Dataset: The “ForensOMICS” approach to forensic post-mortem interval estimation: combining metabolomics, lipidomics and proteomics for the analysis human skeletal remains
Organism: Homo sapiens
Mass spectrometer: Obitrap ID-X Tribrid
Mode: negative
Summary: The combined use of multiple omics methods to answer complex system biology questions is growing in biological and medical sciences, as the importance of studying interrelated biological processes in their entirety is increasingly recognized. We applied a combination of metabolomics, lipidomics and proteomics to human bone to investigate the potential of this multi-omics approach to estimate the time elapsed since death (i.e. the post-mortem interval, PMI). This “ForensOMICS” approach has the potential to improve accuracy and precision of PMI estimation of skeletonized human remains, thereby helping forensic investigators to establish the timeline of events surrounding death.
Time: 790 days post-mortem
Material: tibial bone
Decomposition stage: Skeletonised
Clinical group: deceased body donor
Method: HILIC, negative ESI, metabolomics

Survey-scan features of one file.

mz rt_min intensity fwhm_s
874.669 7.80 2.4e4 8
469.126 7.81 2.4e4 7
529.424 7.82 5.3e4 5
755.543 7.82 4.4e4 10
725.602 7.82 3.9e4 6
878.552 7.82 3.8e4 8
789.473 7.82 3.4e4 9
644.442 7.82 3.2e4 6
780.563 7.82 3.1e4 9
562.514 7.82 2.6e4 6
830.587 7.82 2.5e4 5
439.281 7.83 7.6e4 9
753.544 7.83 7.5e4 8
647.534 7.83 6.5e4 5
733.438 7.83 4.9e4 14
873.666 7.83 4.3e4 5
886.459 7.83 4.0e4 7
491.399 7.83 3.5e4 7
966.411 7.83 3.2e4 6
1101.382 7.83 2.6e4 6
702.535 7.83 2.5e4 5
708.612 7.84 1.0e5 6
795.591 7.84 6.8e4 12
919.597 7.84 4.7e4 7
893.408 7.84 3.0e4 6
803.418 7.84 2.8e4 5
720.506 7.84 2.7e4 4
832.448 7.84 2.7e4 9
774.375 7.84 2.5e4 9
660.492 7.84 2.3e4 3
748.552 7.85 1.2e5 4
762.452 7.85 1.2e5 7
772.374 7.85 1.1e5 8
689.447 7.85 1.0e5 7
1102.004 7.85 1.0e5 4
835.612 7.85 1.0e5 8
836.615 7.85 8.6e4 8
605.473 7.85 8.4e4 3
1127.027 7.85 8.3e4 4
897.420 7.85 8.2e4 6
673.461 7.85 7.2e4 5
1149.992 7.85 7.1e4 4
663.429 7.85 6.7e4 4
983.845 7.85 6.6e4 4
601.475 7.85 6.4e4 5
844.412 7.85 6.2e4 10
757.434 7.85 6.1e4 6
698.583 7.85 5.8e4 6
869.759 7.85 5.8e4 5
820.591 7.85 5.6e4 5
797.397 7.85 5.5e4 6
879.661 7.85 5.5e4 18
691.446 7.85 4.8e4 5
1101.011 7.85 4.8e4 8
877.550 7.85 4.7e4 8
873.607 7.85 4.6e4 18
791.608 7.85 3.7e4 9
971.425 7.85 3.7e4 8
825.423 7.85 3.7e4 7
731.329 7.85 3.6e4 9
937.822 7.85 3.4e4 3
607.325 7.85 3.2e4 9
701.536 7.85 3.1e4 3
941.799 7.85 3.1e4 3
775.485 7.85 3.0e4 8
1176.902 7.85 2.9e4 4
659.489 7.85 2.9e4 6
651.368 7.85 2.9e4 10
756.351 7.85 2.8e4 7
520.391 7.85 2.8e4 21
781.566 7.85 2.7e4 8
625.260 7.85 2.6e4 2
718.363 7.85 2.4e4 5
779.420 7.85 2.4e4 5
862.637 7.86 1.3e5 5
607.455 7.86 8.8e4 5
621.460 7.86 8.1e4 5
711.432 7.86 3.2e4 6
823.416 7.86 2.6e4 5
1023.365 7.86 2.5e4 5
835.450 7.87 9.6e4 8
597.427 7.87 5.9e4 5
903.437 7.87 5.9e4 8
819.404 7.87 3.5e4 7
661.477 7.87 3.1e4 4
377.294 7.87 2.7e4 7
921.708 7.87 2.5e4 11
965.407 7.88 7.2e4 7
690.451 7.88 4.8e4 7
1033.394 7.88 3.8e4 7
612.516 7.88 3.7e4 6
773.419 7.88 3.1e4 6
847.652 7.88 3.0e4 6
677.482 7.88 2.9e4 5
891.403 7.88 2.8e4 6
730.537 7.88 2.5e4 6
961.394 7.88 2.4e4 6
1039.411 7.88 2.4e4 13
789.609 7.89 1.1e5 6
955.378 7.89 2.7e4 6
